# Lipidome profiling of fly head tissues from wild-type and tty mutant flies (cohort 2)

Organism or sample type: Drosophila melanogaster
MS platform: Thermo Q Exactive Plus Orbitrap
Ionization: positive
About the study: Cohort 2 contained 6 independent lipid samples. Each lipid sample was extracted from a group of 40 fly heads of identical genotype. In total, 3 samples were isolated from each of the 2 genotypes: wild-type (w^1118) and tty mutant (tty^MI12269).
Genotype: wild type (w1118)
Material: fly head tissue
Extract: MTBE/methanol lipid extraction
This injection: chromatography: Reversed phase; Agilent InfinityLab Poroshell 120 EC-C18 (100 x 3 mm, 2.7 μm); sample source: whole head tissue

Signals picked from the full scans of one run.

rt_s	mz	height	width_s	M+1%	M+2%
796	724.527	2.3e5	10	-	-
796	599.476	2.0e5	3	-	-
796	599.487	1.9e5	5	-	-
796	794.560	1.7e5	10	-	-
796	1135.717	1.4e5	4	-	-
796	703.581	1.3e5	4	-	-
796	562.482	1.2e5	3	-	-
796	790.559	1.0e6	16	-	-
796	510.487	7.8e5	11	-	-
796	778.477	5.7e5	10	-	-
796	827.625	5.3e5	8	58	-
796	599.503	4.3e5	10	49	-
796	769.052	3.5e5	6	-	-
796	724.488	3.4e5	13	-	-
796	704.511	2.7e5	6	-	-
796	552.534	2.6e5	6	-	-
796	785.488	2.4e5	10	35	-
796	766.571	1.2e5	5	-	-
797	445.401	5.4e5	8	-	-
797	731.586	2.5e5	9	-	-
797	573.473	2.1e5	2	-	-
798	769.536	5.5e5	11	-	-
798	405.408	4.3e5	8	-	-
798	796.583	3.6e5	10	56	-
798	779.481	2.4e5	12	-	-
798	423.419	8.4e5	11	34	-
798	662.231	2.6e5	5	-	-
798	812.539	2.4e5	10	-	-
798	549.487	2.1e5	4	-	-
799	643.296	4.5e5	8	33	-
799	669.333	2.5e5	6	-	-
799	549.473	2.2e5	5	-	-
799	1161.732	2.0e5	19	82	-
799	759.020	1.8e5	9	-	-
799	751.506	1.7e5	9	-	-
799	763.310	6.8e5	10	33	-
799	446.404	1.6e5	8	-	-
799	1178.759	1.5e5	21	-	-
800	545.417	3.4e5	9	39	-
800	368.388	1.9e5	10	-	-
800	523.435	1.2e5	6	-	-
800	368.264	1.2e5	9	-	-
800	724.571	6.0e5	10	-	-
800	730.582	5.6e5	9	-	-
800	792.549	4.9e5	13	52	-
800	678.507	4.6e5	12	-	-
800	535.424	2.5e5	8	-	-
800	406.412	1.8e5	7	-	-
800	573.467	1.3e5	4	-	-
800	387.398	1.1e5	12	-	-
801	702.588	1.0e6	9	48	-
801	540.462	9.4e5	12	37	11
801	685.526	5.1e5	12	69	-
801	841.641	4.7e5	8	56	-
801	750.503	4.0e5	8	-	-
801	549.391	2.7e5	6	-	-
801	505.424	2.3e5	10	-	-
801	777.610	2.1e5	9	-	-
801	495.431	1.7e5	14	-	-
801	792.629	1.2e5	10	-	-
801	768.550	5.2e5	21	-	-
801	352.238	5.1e5	9	23	-
801	757.054	4.2e5	5	-	-
801	599.487	2.2e5	4	-	-
801	512.503	1.4e5	10	-	-
801	549.464	1.3e5	9	-	-
801	1160.336	1.2e5	3	-	-
802	538.161	2.6e5	9	35	-
802	771.526	2.1e5	7	107	-
802	781.052	6.1e5	5	72	-
802	816.574	3.1e5	16	54	-
802	846.677	1.9e5	8	-	-
802	1150.307	1.3e5	6	100	-
803	769.558	9.6e5	10	102	-
803	862.553	5.2e5	10	52	19
803	665.549	4.5e5	9	-	-
803	797.527	4.2e5	11	-	-
803	725.574	3.5e5	6	-	-
803	768.042	3.4e5	3	-	-
803	556.493	2.6e5	10	-	-
803	734.470	2.3e5	10	39	-
803	1187.748	2.3e5	12	-	-
803	677.548	2.2e5	9	-	-
803	578.477	2.0e5	13	-	-
803	746.519	2.0e5	7	-	-
803	784.240	1.4e5	6	-	-
803	1125.800	1.2e5	4	-	-
803	511.435	5.7e5	11	-	-
803	728.463	1.6e5	9	-	-
803	712.571	1.3e5	9	-	-
804	845.673	3.0e5	13	-	-
804	746.614	2.5e5	9	-	-
804	679.509	2.0e5	14	-	-
804	598.540	1.8e5	16	-	-
804	532.496	1.2e5	6	58	-
804	796.524	8.6e5	12	-	-
804	762.579	6.5e5	13	-	-
804	564.534	4.6e5	13	-	-
804	549.487	3.4e5	7	-	-
804	697.524	3.0e5	9	-	-
804	816.622	2.6e5	7	-	-
804	791.626	2.4e5	12	-	-
804	715.591	2.1e5	11	-	-
804	778.307	1.8e5	25	-	-
804	1188.751	1.3e5	13	-	-
805	481.425	8.0e5	11	-	-
805	521.417	4.6e5	13	-	-
805	760.028	3.6e5	7	-	-
805	578.659	3.5e5	9	-	-
805	512.438	2.6e5	4	-	-
805	757.329	2.2e5	14	-	-
805	756.621	2.0e5	13	-	-
805	773.352	1.9e5	15	-	-
805	398.761	1.6e5	8	59	-
805	860.692	1.5e5	14	-	-
805	1159.832	1.5e5	5	-	-
805	805.321	1.4e5	4	-	-
805	599.486	1.2e5	4	-	-
806	537.164	4.9e5	8	-	-
806	499.435	1.3e5	13	-	-
806	1138.809	1.3e5	4	-	-
807	517.465	5.2e5	11	-	-
807	714.587	4.2e5	10	-	-
807	776.598	3.3e5	4	-	-
807	482.428	2.2e5	12	-	-
807	747.616	1.3e5	11	-	-
807	381.351	1.2e5	8	-	-
807	871.688	1.2e5	11	-	-
807	748.574	6.8e5	14	23	-
807	707.569	1.9e5	10	-	-
807	727.534	1.5e5	7	-	-
807	805.633	1.2e5	6	-	-
808	783.068	5.1e5	6	-	-
808	576.495	4.2e5	7	31	-
808	793.555	3.9e5	25	83	-
808	579.663	1.5e5	10	-	-
808	803.625	7.5e5	11	-	-
808	817.641	7.0e5	12	52	18
808	760.486	6.5e5	6	-	-
808	575.476	2.1e5	7	-	-
808	890.655	1.8e5	11	-	-
808	888.569	1.8e5	12	58	-
808	518.468	1.8e5	5	-	-
808	573.487	1.3e5	3	-	-
808	761.032	1.3e5	5	-	-
808	715.913	1.2e5	7	-	-
809	575.503	6.9e5	9	42	19
809	756.326	6.2e5	19	-	-
809	555.517	5.8e5	8	-	-
809	754.477	5.4e5	12	42	-
809	722.507	5.0e5	9	-	-
809	731.569	4.5e5	10	-	-
809	822.540	3.7e5	12	-	-
809	859.689	3.1e5	12	-	-
809	566.477	2.4e5	11	-	-
809	565.538	2.0e5	12	-	-
809	546.524	1.7e5	3	-	-
809	751.506	1.4e5	4	-	-
809	536.503	5.8e5	12	-	-
809	714.562	2.1e5	11	-	-
810	804.628	3.7e5	11	-	-
810	575.470	1.4e5	7	-	-
811	766.579	6.4e5	10	-	-
811	775.594	6.3e5	15	-	-
811	706.556	5.7e5	12	-	-
811	702.533	4.4e5	10	-	-
811	669.531	4.0e5	5	48	-
811	311.257	3.6e5	13	-	-
811	642.478	1.6e5	19	-	-
812	518.493	1.1e6	12	-	-
812	772.534	3.8e5	6	35	-
812	796.076	1.8e5	9	-	-
812	524.503	1.6e5	8	-	-
812	891.658	1.3e5	4	-	-
812	726.586	6.2e5	9	-	-
812	713.559	5.2e5	9	-	-
812	767.583	3.5e5	10	51	-
812	601.489	1.7e5	6	-	-
812	582.508	1.7e5	7	-	-
812	885.703	1.6e5	12	-	-
812	711.566	1.6e5	7	59	-
812	575.406	1.5e5	7	-	-
812	598.452	1.4e5	5	-	-
812	576.481	1.3e5	9	-	-
813	770.612	9.1e5	11	-	-
813	519.440	6.5e5	12	51	-
813	752.605	5.6e5	15	-	-
813	708.576	3.9e5	10	62	-
813	726.503	3.9e5	13	50	-
813	575.487	3.4e5	11	-	-
813	537.506	2.5e5	10	-	-
813	732.571	2.2e5	4	-	-
813	537.451	2.1e5	15	-	-
813	520.499	1.6e5	6	-	-
813	773.035	1.5e5	9	90	-
813	312.261	1.4e5	6	-	-
813	512.415	1.2e5	5	-	-
813	761.489	2.2e5	16	-	-
813	723.511	1.8e5	11	-	-
813	558.485	1.5e5	7	-	-
